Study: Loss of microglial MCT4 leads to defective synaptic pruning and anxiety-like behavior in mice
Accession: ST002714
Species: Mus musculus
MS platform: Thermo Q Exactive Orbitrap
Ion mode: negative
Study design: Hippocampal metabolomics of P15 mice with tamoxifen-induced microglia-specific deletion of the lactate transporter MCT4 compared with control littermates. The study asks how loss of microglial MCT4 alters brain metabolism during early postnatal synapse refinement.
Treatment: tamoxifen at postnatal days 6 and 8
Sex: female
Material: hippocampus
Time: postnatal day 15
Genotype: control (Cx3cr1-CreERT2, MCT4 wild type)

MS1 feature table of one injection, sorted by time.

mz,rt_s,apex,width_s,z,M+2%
509.260,120,5.8e3,7,-,-
854.497,120,5.8e3,10,-,-
355.107,120,5.7e3,14,-,-
439.183,120,5.6e3,11,-,-
253.217,120,5.5e3,14,-,-
359.262,120,5.2e3,6,-,-
385.172,120,4.9e3,3,-,-
209.118,120,4.3e3,4,-,-
445.191,120,3.8e3,7,-,-
401.272,120,3.3e3,6,-,-
375.259,120,2.9e3,4,-,-
240.058,121,3.7e4,2,-,-
417.267,121,7.4e3,15,-,-
257.103,121,3.1e3,5,-,-
243.196,122,9.4e3,2,-,-
285.207,122,6.5e3,5,-,-
740.521,122,4.1e3,9,-,-
296.223,122,3.3e3,5,-,-
308.197,122,2.9e3,3,-,-
762.507,122,5.5e4,14,1,-
383.174,122,3.3e4,11,-,-
867.513,122,2.8e4,3,-,-
788.522,122,2.5e4,11,1,-
405.304,122,1.8e4,29,-,-
842.584,122,1.6e4,13,-,-
227.165,122,9.5e3,8,-,-
412.171,122,9.4e3,10,-,-
503.162,122,8.7e3,13,1,-
435.278,122,6.5e3,9,-,-
125.899,122,6.3e3,3,-,-
241.180,122,5.7e3,9,-,-
880.510,122,5.2e3,8,-,-
413.166,122,3.9e3,8,-,-
389.254,122,3.8e3,4,-,-
375.259,122,2.8e3,3,-,-
580.361,123,9.5e3,4,-,-
169.122,123,7.3e3,3,-,-
566.346,123,4.3e3,3,-,-
311.223,123,3.5e3,8,-,-
906.523,124,7.6e3,3,-,-
